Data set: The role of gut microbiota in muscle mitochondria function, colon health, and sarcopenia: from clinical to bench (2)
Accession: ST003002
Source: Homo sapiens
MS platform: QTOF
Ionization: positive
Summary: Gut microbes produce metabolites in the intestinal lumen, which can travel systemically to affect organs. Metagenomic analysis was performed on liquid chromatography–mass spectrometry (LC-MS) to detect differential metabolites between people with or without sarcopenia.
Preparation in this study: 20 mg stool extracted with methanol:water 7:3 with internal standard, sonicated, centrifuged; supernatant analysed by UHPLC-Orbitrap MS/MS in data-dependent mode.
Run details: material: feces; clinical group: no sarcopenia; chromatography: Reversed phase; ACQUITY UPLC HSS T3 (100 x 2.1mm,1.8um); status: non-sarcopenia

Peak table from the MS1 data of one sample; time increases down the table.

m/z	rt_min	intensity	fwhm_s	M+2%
375.2	1.42	8.2e2	7	-
210.1	1.42	6.9e2	6	-
101.0	1.42	6.5e2	11	-
94.1	1.42	3.2e2	5	-
136.1	1.42	2.9e2	3	-
297.2	1.42	2.7e2	4	-
146.1	1.43	1.7e3	11	-
193.1	1.43	5.8e2	9	-
127.0	1.43	5.4e2	3	-
130.1	1.43	5.2e2	18	-
259.1	1.43	4.1e2	7	-
291.0	1.43	1.1e3	5	-
352.1	1.43	7.9e2	9	-
94.0	1.43	3.8e2	27	-
275.1	1.44	1.4e3	5	-
126.1	1.44	8.8e2	4	-
239.1	1.44	6.5e2	7	-
84.1	1.45	1.3e3	9	-
71.0	1.45	7.8e2	10	-
411.2	1.45	5.0e2	3	-
256.1	1.45	3.2e2	5	-
102.1	1.45	2.6e2	5	-
126.0	1.46	4.7e2	76	-
110.0	1.46	2.8e2	3	-
152.1	1.47	9.7e2	6	-
71.0	1.47	7.3e2	15	-
178.0	1.48	3.5e2	3	-
68.1	1.49	6.6e2	7	-
198.1	1.49	6.1e2	5	-
208.1	1.49	5.6e2	5	-
135.0	1.49	3.8e2	3	-
229.2	1.49	3.7e2	4	-
204.1	1.49	3.0e2	10	-
83.1	1.50	1.2e3	7	-
71.0	1.50	8.0e2	8	-
155.1	1.50	7.9e2	6	-
259.2	1.50	7.8e2	7	-
283.1	1.50	7.5e2	8	-
230.1	1.50	6.1e2	10	-
141.0	1.51	8.3e2	11	-
69.5	1.51	3.3e2	6	-
169.1	1.51	3.2e2	9	-
328.1	1.52	6.2e2	6	-
97.0	1.52	4.9e2	5	-
101.0	1.52	4.5e2	9	-
91.0	1.52	3.9e2	23	-
158.1	1.52	4.4e2	5	-
213.1	1.52	3.0e2	5	-
206.0	1.53	6.8e2	4	-
247.0	1.53	4.7e2	2	-
288.0	1.53	4.4e2	2	-
239.1	1.53	3.8e2	7	-
227.1	1.53	3.6e2	6	-
284.0	1.53	2.5e2	2	-
180.1	1.54	6.7e2	6	-
53.0	1.54	5.2e2	78	-
195.1	1.54	4.4e2	3	-
210.1	1.55	1.2e3	2	-
302.2	1.55	3.7e2	3	-
257.1	1.55	3.6e2	4	-
199.1	1.55	2.8e2	3	-
214.1	1.56	7.6e2	8	-
127.0	1.56	3.3e2	3	-
245.2	1.57	1.5e3	5	-
153.0	1.57	1.1e3	6	-
190.1	1.57	4.9e2	10	-
194.1	1.57	4.9e2	4	-
285.1	1.57	3.0e2	2	-
118.1	1.57	2.9e2	4	-
219.1	1.57	1.4e3	6	-
184.1	1.57	7.8e2	8	-
141.0	1.57	7.3e2	6	-
290.1	1.57	5.2e2	8	-
213.1	1.57	4.1e2	4	-
189.1	1.57	3.0e2	3	-
212.1	1.57	2.7e2	3	-
84.1	1.58	7.6e2	7	-
240.1	1.58	4.8e2	11	-
101.0	1.58	4.6e2	5	-
313.1	1.58	3.9e2	16	-
144.1	1.58	3.6e2	8	-
238.1	1.59	4.9e2	6	-
103.0	1.60	7.7e2	102	-
194.1	1.60	4.1e2	8	-
169.1	1.60	4.0e2	5	-
264.1	1.60	3.8e2	2	-
232.0	1.61	1.3e3	60	-
281.1	1.61	8.0e2	11	-
154.1	1.61	7.5e2	15	-
322.2	1.61	7.2e2	7	-
387.1	1.61	5.4e2	4	-
190.1	1.61	4.7e2	6	-
128.1	1.61	4.3e2	7	-
200.1	1.61	3.7e2	4	-
192.1	1.61	3.6e2	5	-
257.1	1.62	6.5e2	3	-
273.1	1.62	5.2e2	6	-
101.0	1.62	4.8e2	11	-
69.5	1.62	4.2e2	4	-
312.1	1.62	4.0e2	10	-
191.0	1.62	3.2e2	12	-
83.0	1.62	1.4e3	43	-
128.1	1.62	4.6e2	8	-
270.2	1.62	3.8e2	2	-
237.1	1.62	3.3e2	9	-
173.0	1.63	1.7e3	65	-
260.1	1.63	1.2e3	2	-
181.1	1.63	8.0e2	13	-
200.0	1.63	7.5e2	7	-
168.1	1.63	7.5e2	3	-
223.1	1.63	6.9e2	5	-
251.1	1.63	3.7e2	6	-
300.1	1.64	9.7e2	4	-
267.1	1.64	7.8e2	12	-
122.1	1.64	6.9e2	29	-
273.2	1.64	5.0e2	3	-
297.2	1.64	4.8e2	10	-
282.1	1.64	4.1e2	9	-
331.9	1.64	3.6e2	9	-
346.2	1.64	3.5e2	8	-
130.1	1.65	5.6e2	28	-
170.1	1.65	5.1e2	14	-
105.0	1.65	4.4e2	20	-
215.1	1.65	4.3e2	15	-
97.0	1.65	3.3e2	5	-
285.1	1.65	3.0e2	3	-
81.0	1.66	9.5e2	3	-
143.0	1.66	8.7e2	40	-
359.2	1.66	7.8e2	5	-
133.1	1.66	7.2e2	5	-
196.1	1.66	5.7e2	11	-
221.1	1.66	5.6e2	8	-
242.1	1.66	4.5e2	11	-
133.0	1.66	4.3e2	41	-
311.2	1.66	3.4e2	11	-
163.1	1.66	3.3e2	3	-
348.2	1.66	2.6e2	3	-
308.1	1.66	2.6e2	4	-
81.0	1.67	1.1e3	2	-
172.0	1.67	8.0e2	54	-
211.1	1.67	7.6e2	9	-
273.2	1.67	4.7e2	2	-
208.1	1.67	3.7e2	7	-
106.1	1.67	3.0e2	3	-
71.0	1.67	8.2e2	28	-
229.1	1.67	5.1e2	3	-
96.0	1.67	4.5e2	6	-
289.9	1.67	4.5e2	50	-
128.1	1.67	3.7e2	12	-
277.1	1.67	3.5e2	6	-
78.0	1.67	2.5e2	3	-
269.1	1.68	1.5e3	2	-
175.0	1.68	7.7e2	48	-
209.1	1.68	7.3e2	7	-
228.1	1.68	3.9e2	4	-
239.1	1.68	3.8e2	5	-
253.1	1.68	3.4e2	7	-
169.1	1.68	3.2e2	4	-
84.1	1.69	7.6e2	9	-
122.1	1.69	6.6e2	3	-
168.1	1.69	6.4e2	5	-
113.0	1.69	6.1e2	53	-
240.1	1.69	4.3e2	5	-
309.1	1.69	4.0e2	12	-
285.2	1.69	3.2e2	2	-
107.1	1.69	3.1e2	4	-
150.1	1.70	1.5e3	5	-
172.0	1.70	1.1e3	7	-
94.0	1.70	3.8e2	7	-
162.1	1.70	3.2e2	4	-
266.1	1.70	2.8e2	3	-
206.1	1.71	1.2e3	4	-
187.1	1.71	1.1e3	104	-
87.0	1.71	6.3e2	6	-
231.2	1.71	5.4e2	5	-
197.1	1.71	4.3e2	5	-
90.1	1.71	4.1e2	3	-
326.2	1.71	3.4e2	4	-
293.1	1.71	2.6e2	2	-
153.0	1.72	1.8e3	5	-
227.1	1.72	9.8e2	4	-
255.1	1.72	8.0e2	8	-
231.0	1.72	6.6e2	5	-
481.2	1.72	5.9e2	16	-
186.1	1.72	5.2e2	5	-
57.0	1.72	4.9e2	24	-
197.1	1.72	3.9e2	3	-
287.1	1.72	3.6e2	2	-
216.0	1.72	3.2e2	11	-
296.1	1.72	3.0e2	9	-
82.0	1.72	2.9e2	3	-
303.0	1.72	8.3e2	3	-
177.0	1.72	6.9e2	5	-
330.2	1.72	6.6e2	5	-
229.1	1.72	4.9e2	6	-
204.0	1.72	4.3e2	4	-
318.0	1.72	4.3e2	3	-
253.1	1.72	3.5e2	5	-
226.1	1.72	3.4e2	8	-
128.1	1.72	3.4e2	3	-
